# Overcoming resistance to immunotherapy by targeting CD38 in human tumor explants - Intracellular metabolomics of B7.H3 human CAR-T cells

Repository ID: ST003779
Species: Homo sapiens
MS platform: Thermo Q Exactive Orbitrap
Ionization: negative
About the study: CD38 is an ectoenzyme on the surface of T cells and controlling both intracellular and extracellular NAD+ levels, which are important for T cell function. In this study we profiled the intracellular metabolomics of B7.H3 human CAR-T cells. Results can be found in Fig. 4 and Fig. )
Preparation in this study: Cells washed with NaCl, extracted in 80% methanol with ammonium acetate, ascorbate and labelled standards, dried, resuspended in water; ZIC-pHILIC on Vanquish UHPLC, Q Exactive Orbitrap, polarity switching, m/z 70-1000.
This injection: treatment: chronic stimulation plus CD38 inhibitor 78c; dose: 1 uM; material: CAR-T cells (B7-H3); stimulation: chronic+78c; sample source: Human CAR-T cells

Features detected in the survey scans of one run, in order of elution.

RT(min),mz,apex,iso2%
5.34,131.036,1.1e6,-
5.34,122.036,1.1e6,-
5.34,148.051,9.7e5,-
5.34,163.062,9.6e5,-
5.34,136.051,8.4e5,-
5.34,134.036,7.7e5,-
5.34,232.924,7.5e5,-
5.34,175.062,6.8e5,-
5.34,133.052,6.3e5,-
5.34,171.067,6.0e5,-
5.34,157.051,5.7e5,-
5.34,118.041,5.6e5,-
5.34,159.067,5.5e5,-
5.34,108.020,4.7e5,-
5.34,161.046,4.4e5,-
5.34,162.067,4.1e5,-
5.34,147.067,4.0e5,-
5.34,202.073,3.8e5,-
5.34,130.041,3.8e5,-
5.34,150.067,3.7e5,-
5.34,186.078,3.5e5,-
5.34,198.078,3.3e5,-
5.34,149.047,3.0e5,-
5.34,177.078,2.9e5,-
5.34,214.073,2.8e5,-
5.34,160.051,2.8e5,-
5.34,201.078,2.7e5,-
5.34,152.046,2.7e5,-
5.34,124.040,2.1e5,-
5.38,360.065,3.9e5,-
5.38,331.031,2.1e5,-
5.38,152.035,1.7e5,-
5.40,302.069,1.0e6,-
5.40,327.984,3.6e5,-
5.40,259.056,2.5e5,-
5.40,183.006,2.1e5,-
5.42,302.056,7.6e5,-
5.42,347.042,6.3e5,-
5.42,173.026,3.5e5,-
5.42,301.073,2.7e5,-
5.42,130.022,2.3e5,-
5.42,385.106,2.2e5,-
5.42,91.030,1.9e5,-
5.42,245.011,1.9e5,-
5.42,220.046,1.7e5,-
5.42,346.046,1.7e5,-
5.44,250.007,6.7e5,-
5.44,188.986,2.8e5,-
5.46,244.051,5.2e5,-
5.46,461.074,2.5e5,-
5.48,463.072,3.8e5,-
5.48,136.101,3.8e5,-
5.48,307.056,2.8e5,-
5.48,319.047,1.9e5,-
5.52,301.037,4.6e5,-
5.52,154.051,2.6e5,-
5.52,357.046,2.2e5,-
5.54,218.067,3.0e5,-
5.54,224.093,2.2e5,-
5.54,231.110,1.7e5,-
5.59,198.040,5.6e5,-
5.59,409.025,2.4e5,-
5.59,228.099,1.7e5,-
5.61,199.072,4.0e5,-
5.61,346.058,2.3e5,-
5.61,244.063,2.2e5,-
5.65,232.924,1.1e6,-
5.65,132.057,6.6e5,-
5.65,121.052,5.5e5,-
5.65,148.051,5.2e5,-
5.65,188.045,3.6e5,-
5.65,108.020,2.9e5,-
5.67,116.035,3.0e5,-
5.73,294.993,1.0e6,-
5.73,300.053,2.0e5,-
5.75,293.997,2.4e5,-
5.79,232.924,7.0e5,-
5.79,156.963,4.9e5,-
5.79,257.077,3.3e5,-
5.79,292.891,2.7e5,-
5.81,344.976,2.7e5,-
5.85,334.896,1.7e5,-
5.87,186.045,1.3e6,-
5.87,232.924,1.0e6,-
5.87,132.056,8.4e5,-
5.87,145.052,5.9e5,-
5.87,121.052,5.6e5,-
5.87,148.051,5.5e5,-
5.87,163.062,5.2e5,-
5.87,171.067,5.1e5,-
5.87,133.052,3.6e5,-
5.87,118.041,3.0e5,-
5.87,111.020,2.9e5,-
5.87,147.067,2.7e5,-
5.87,162.067,2.7e5,-
5.87,243.031,2.2e5,-
5.87,130.041,1.9e5,-
5.87,216.089,1.7e5,-
5.90,301.020,6.7e5,-
5.92,206.067,2.7e5,-
5.92,270.975,1.9e5,-
5.94,161.009,3.5e5,-
5.98,289.055,2.8e5,-
6.00,135.031,5.4e5,-
6.00,136.101,2.5e5,-
6.04,337.041,9.4e5,-
6.04,112.988,2.7e5,-
6.06,205.035,2.1e5,-
6.08,172.025,9.0e5,-
6.08,289.037,4.4e5,-
6.08,199.036,1.8e5,-
6.10,364.052,9.4e5,-
6.14,226.996,5.6e5,-
6.14,228.993,1.8e5,-
6.16,152.002,3.8e5,-
6.18,287.007,1.9e5,-
6.20,142.998,1.3e6,-
6.22,112.988,5.2e5,-
6.23,177.040,1.7e5,-
6.27,203.082,1.3e6,-
6.27,347.025,5.4e5,-
6.27,173.001,2.3e5,-
6.29,142.998,1.4e6,-
6.31,236.004,1.1e6,-
6.33,201.088,7.1e5,-
6.33,148.043,6.3e5,-
6.33,127.003,2.3e5,-
6.37,255.018,3.7e5,-
6.41,146.966,3.0e5,-
6.41,204.970,2.8e5,-
6.41,246.981,2.2e5,-
6.41,181.009,1.9e5,-
6.43,99.006,4.7e5,-
6.43,112.988,4.2e5,-
6.43,270.101,3.7e5,-
6.43,340.924,2.0e5,-
6.45,101.024,9.5e5,-
6.47,155.001,1.1e6,-
6.47,129.038,5.8e5,-
6.47,257.986,4.9e5,-
6.47,127.003,3.0e5,-
6.51,141.017,1.1e6,-
6.53,213.012,3.6e5,-
6.53,201.025,1.8e5,-
6.53,355.052,1.7e5,-
6.55,324.033,8.1e5,-
6.55,117.019,7.2e5,-
6.55,307.067,3.8e5,-
6.55,237.091,3.4e5,-
6.55,213.088,3.2e5,-
6.55,210.039,2.1e5,-
6.55,319.078,2.0e5,-
6.55,301.067,2.0e5,-
6.55,285.072,1.9e5,-
6.55,232.020,1.9e5,-
6.56,323.062,9.5e5,-
6.56,369.007,7.6e5,-
6.56,243.062,6.6e5,-
6.56,134.049,4.8e5,-
6.56,129.032,4.6e5,-
6.56,83.014,4.5e5,-
6.56,367.041,3.4e5,-
6.56,170.009,3.4e5,-
6.56,184.025,2.8e5,-
6.56,199.072,2.5e5,-
6.56,284.088,2.2e5,-
6.56,216.051,2.1e5,-
6.56,270.072,2.0e5,-
6.56,356.110,1.9e5,-
6.56,190.010,1.8e5,-
6.56,377.072,1.8e5,-
6.56,292.039,1.7e5,-
6.58,151.051,1.1e6,-
6.58,201.040,8.8e5,-
6.58,227.067,5.4e5,-
6.58,274.056,5.1e5,-
6.58,140.035,4.3e5,-
6.58,194.991,3.8e5,-
6.58,73.029,3.7e5,-
6.58,447.089,3.4e5,-
6.58,271.057,3.2e5,-
6.58,126.019,3.1e5,-
6.58,298.054,3.0e5,-
6.58,387.057,2.1e5,-
6.58,212.056,2.1e5,-
6.58,256.046,2.1e5,-
6.60,109.040,8.5e5,-
6.60,214.035,7.7e5,-
6.60,317.051,7.6e5,-
6.60,183.077,4.8e5,-
6.60,331.067,4.3e5,-
6.60,343.028,3.1e5,-
6.60,181.062,2.7e5,-
6.60,125.035,2.6e5,-
6.60,170.993,2.4e5,-
6.62,246.061,1.2e6,-
6.62,135.056,8.0e5,-
6.62,123.056,6.2e5,-
6.62,156.030,5.6e5,-
6.62,251.003,5.2e5,-
6.62,285.025,4.1e5,-
6.62,347.042,3.4e5,-
6.62,242.078,2.9e5,-
6.62,247.045,2.8e5,-
6.62,125.024,1.9e5,-
6.62,373.041,1.9e5,-
6.62,213.040,1.8e5,-
6.62,250.007,1.7e5,-
6.64,139.999,1.3e6,-
6.64,305.051,1.0e6,-
6.64,113.024,5.6e5,-
6.64,144.030,3.9e5,-
6.64,185.009,2.9e5,-
6.64,211.024,2.8e5,-
6.64,143.035,2.5e5,-
6.64,167.046,2.0e5,-
6.66,150.067,1.3e6,-
6.66,127.003,8.2e5,-
6.66,417.067,6.5e5,-
6.66,215.019,5.1e5,-
6.66,329.051,4.8e5,-
6.66,203.019,3.6e5,-
6.66,243.051,2.7e5,-
6.66,321.046,2.7e5,-
6.66,110.024,2.6e5,-
6.66,132.057,2.3e5,-
6.66,303.035,2.2e5,-
6.66,116.983,2.0e5,-
6.66,265.046,1.9e5,-
6.66,157.014,1.8e5,-
6.66,74.025,1.7e5,-
6.68,152.083,1.1e6,-
6.68,335.062,1.1e6,-
6.68,182.093,3.1e5,-
6.68,465.100,2.9e5,-
6.68,389.072,2.7e5,-
6.68,338.072,1.9e5,-
6.70,199.024,3.8e5,-
6.70,152.035,3.4e5,-
6.70,273.025,2.4e5,-
6.70,116.035,2.1e5,-
6.72,154.998,4.1e5,-
6.72,254.078,2.4e5,-
6.72,186.017,1.7e5,-
6.74,137.035,5.4e5,-
6.74,317.018,4.1e5,-
6.74,169.014,3.8e5,-
6.74,126.987,1.9e5,-
6.76,142.014,5.7e5,-
6.78,71.014,5.8e5,-
6.78,162.960,5.3e5,-
6.78,154.014,3.9e5,-
6.80,286.056,3.6e5,-
6.80,318.932,3.4e5,-
6.80,228.931,3.1e5,-
6.80,102.019,2.8e5,-
6.82,381.031,5.5e5,-
6.82,289.056,3.7e5,-
6.82,221.066,1.9e5,-
6.84,385.089,2.0e5,-
6.86,277.056,1.1e6,-
6.86,188.939,1.9e5,-
6.88,182.009,2.5e5,-
6.90,205.035,4.0e5,-
6.90,353.036,2.3e5,-
6.93,161.009,1.3e6,-
6.93,364.052,2.0e5,-
6.95,198.041,3.8e5,-
6.95,351.104,3.3e5,-
6.97,165.067,8.4e5,-
6.97,155.046,5.0e5,-
6.97,330.063,3.8e5,-
6.99,175.024,9.5e5,-
6.99,327.019,1.8e5,-
7.01,159.010,1.0e6,-
7.01,189.040,6.4e5,-
7.01,223.046,3.5e5,-
7.01,292.067,2.6e5,-
7.01,158.014,2.6e5,-
7.05,171.066,5.4e5,-
7.07,181.025,9.1e5,-
7.07,121.082,2.0e5,-
7.07,197.045,1.9e5,-
7.07,125.900,1.7e5,-
7.09,76.970,1.3e6,-
7.09,493.094,2.2e5,-
7.09,93.034,2.0e5,-
7.09,228.099,1.7e5,-
7.11,301.067,1.4e6,-
7.11,151.026,1.4e6,-
7.11,169.062,7.6e5,-
7.11,319.067,7.1e5,-
7.11,151.051,4.9e5,-
7.11,323.050,3.3e5,-
7.11,211.072,2.9e5,-
7.13,304.067,8.3e5,-
7.13,293.997,7.6e5,-
7.13,391.032,6.7e5,-
7.13,88.988,5.1e5,-
7.13,215.067,4.9e5,-
7.13,217.035,4.4e5,-
7.13,163.113,3.6e5,-
7.17,450.948,3.2e5,-
7.17,251.003,2.3e5,-
7.17,302.071,1.8e5,-
7.17,390.036,1.7e5,-
7.21,371.974,9.3e5,-
7.21,282.084,8.7e5,-
7.21,258.921,5.1e5,-
7.21,390.981,4.3e5,-
7.21,113.996,3.1e5,-
7.21,130.998,1.9e5,-
7.23,425.057,1.9e5,-
7.23,125.900,1.9e5,-
7.25,187.097,7.7e5,-
7.25,86.025,5.8e5,-
7.25,284.041,3.6e5,-
7.25,203.056,2.9e5,-
7.25,145.050,1.7e5,-
7.26,263.040,4.0e5,-
7.32,201.004,3.3e5,-
7.34,361.077,3.1e5,-
7.34,173.957,2.2e5,-
7.34,391.088,1.8e5,-
7.34,379.122,1.6e5,-
7.36,303.035,7.9e5,-
7.36,298.913,2.5e5,-
7.36,274.076,2.2e5,-
7.38,201.088,9.9e5,-
7.38,287.040,4.8e5,-
7.38,181.062,2.7e5,-
7.38,241.035,2.2e5,-
7.40,228.051,6.8e5,-
7.40,154.070,2.0e5,-
7.46,231.051,9.9e5,-
7.46,447.089,2.5e5,-
7.46,135.056,2.3e5,-
7.46,239.019,2.2e5,-
7.46,389.073,2.1e5,-
7.46,125.900,2.0e5,-
7.46,194.940,1.8e5,-
7.48,165.019,4.5e5,-
7.48,359.062,4.1e5,-
7.48,199.025,4.0e5,-
7.48,122.967,2.9e5,-
7.48,225.051,2.6e5,-
7.48,185.009,2.5e5,-
7.48,575.106,2.3e5,-
7.48,265.056,2.1e5,-
7.48,182.046,1.9e5,-
7.48,174.954,1.8e5,-
7.48,197.009,1.7e5,-
7.50,525.116,2.4e5,-
7.50,181.014,1.9e5,-
7.52,141.019,4.5e5,-
7.52,185.056,3.7e5,-
7.54,169.014,5.1e5,-
7.54,183.041,5.0e5,-
7.54,461.074,4.4e5,-
7.54,531.115,4.0e5,-
7.54,103.999,4.0e5,-
7.54,364.039,3.6e5,-
7.54,249.061,3.5e5,-
7.54,453.088,3.4e5,-
7.54,132.030,2.2e5,-
7.54,182.093,2.1e5,-
7.54,159.030,1.9e5,-
7.54,151.061,1.8e5,-
7.56,443.012,1.0e6,-
7.56,243.051,4.5e5,-
7.56,260.054,3.0e5,-
7.56,442.016,2.3e5,-
7.56,469.083,2.3e5,-
7.56,227.067,2.1e5,-
7.56,258.061,1.9e5,-
7.56,291.072,1.9e5,-
7.57,189.090,5.2e5,-
7.57,201.040,4.9e5,-
7.57,113.024,3.5e5,-
7.57,202.048,2.5e5,-
7.57,369.074,2.3e5,-
7.57,150.067,2.1e5,-
7.57,122.976,1.9e5,-
7.59,301.067,6.7e5,-
7.59,212.075,5.0e5,-
7.59,153.019,3.4e5,-
7.59,183.030,2.1e5,-
7.61,259.045,1.1e6,-
7.61,374.078,5.4e5,-
7.61,352.088,2.4e5,-
7.61,364.948,2.3e5,-
7.61,303.984,1.8e5,-
7.63,208.993,1.2e6,-
7.63,304.981,6.8e5,-
7.63,285.974,3.4e5,-
7.63,207.996,3.2e5,-
7.63,139.051,2.7e5,-
7.63,429.079,2.4e5,-
7.63,297.046,2.2e5,-
7.65,286.970,1.3e6,-
